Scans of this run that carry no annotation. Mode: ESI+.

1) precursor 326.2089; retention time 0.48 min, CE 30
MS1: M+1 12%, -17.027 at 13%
52.891 (0.36) | 53.413 (0.33) | 54.856 (0.33) | 56.459 (0.44) | 58.732 (0.38) | 61.292 (0.39) | 69.183 (0.35) | 69.421 (0.42) | 70.848 (0.41) | 80.515 (0.44) | 88.434 (0.49) | 91.554 (1.00) | 119.011 (0.42) | 120.781 (0.40) | 128.956 (0.43) | 130.436 (0.54) | 172.402 (0.43) | 265.984 (0.47) | 280.570 (0.53)

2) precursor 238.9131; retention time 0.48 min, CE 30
50.332 (0.67) | 70.061 (0.71) | 87.278 (0.90) | 89.060 (0.79) | 89.365 (0.74) | 138.939 (1.00) | 141.255 (0.83)

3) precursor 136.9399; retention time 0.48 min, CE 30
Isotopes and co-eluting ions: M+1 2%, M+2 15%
136.940 (0.04) | 137.046 (1.00) | 137.071 (0.03) | 137.096 (0.03) | 137.107 (0.06)

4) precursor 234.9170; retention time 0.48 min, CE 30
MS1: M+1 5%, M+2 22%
136.940 (1.00)

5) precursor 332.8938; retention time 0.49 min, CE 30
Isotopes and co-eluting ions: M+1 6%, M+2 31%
136.940 (1.00)

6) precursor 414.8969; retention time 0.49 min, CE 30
119.086 (1.00) | 135.081 (0.05) | 136.940 (0.23)

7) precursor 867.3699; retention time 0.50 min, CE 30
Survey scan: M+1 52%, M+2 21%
102.873 (0.08) | 134.900 (0.08) | 144.918 (0.07) | 159.980 (0.09) | 405.124 (0.09) | 453.168 (1.00) | 626.266 (0.11) | 758.433 (0.09)

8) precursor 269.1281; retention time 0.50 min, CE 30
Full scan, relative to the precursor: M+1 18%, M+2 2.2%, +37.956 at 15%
70.045 (0.13) | 104.993 (0.45) | 226.109 (0.40) | 232.984 (0.20) | 241.133 (0.34) | 254.104 (1.00) | 269.130 (0.81)

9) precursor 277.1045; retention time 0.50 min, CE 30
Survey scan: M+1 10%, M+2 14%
94.930 (0.86) | 96.928 (0.69) | 112.896 (0.81) | 120.904 (0.55) | 148.151 (0.63) | 277.104 (1.00)

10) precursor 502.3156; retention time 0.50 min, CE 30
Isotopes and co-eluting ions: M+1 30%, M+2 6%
57.032 (0.04) | 88.113 (1.00) | 105.992 (0.06) | 179.905 (0.06) | 261.794 (0.05) | 306.286 (0.06) | 323.713 (0.06) | 427.501 (0.06)

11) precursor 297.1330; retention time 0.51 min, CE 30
80.000 (0.15) | 91.024 (0.15) | 133.065 (1.00) | 207.246 (0.20) | 253.025 (0.16) | 256.263 (0.70)

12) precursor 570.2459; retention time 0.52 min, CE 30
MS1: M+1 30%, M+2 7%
57.088 (0.09) | 156.042 (1.00) | 191.984 (0.10) | 271.780 (0.10) | 413.684 (0.11)

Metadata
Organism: Homo sapiens
Acquired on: Thermo Q Exactive Orbitrap
Study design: Untargeted lipidomics of whole blood from patients with maple syrup urine disease (MSUD), MSUD patients after liver transplantation, and healthy controls. The study asks how blood lipid profiles differ between these groups.
Clinical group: maple syrup urine disease
Material: whole blood
Extract: methanol
Method: reversed-phase C18, positive mode
This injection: disease state: MSUD
Data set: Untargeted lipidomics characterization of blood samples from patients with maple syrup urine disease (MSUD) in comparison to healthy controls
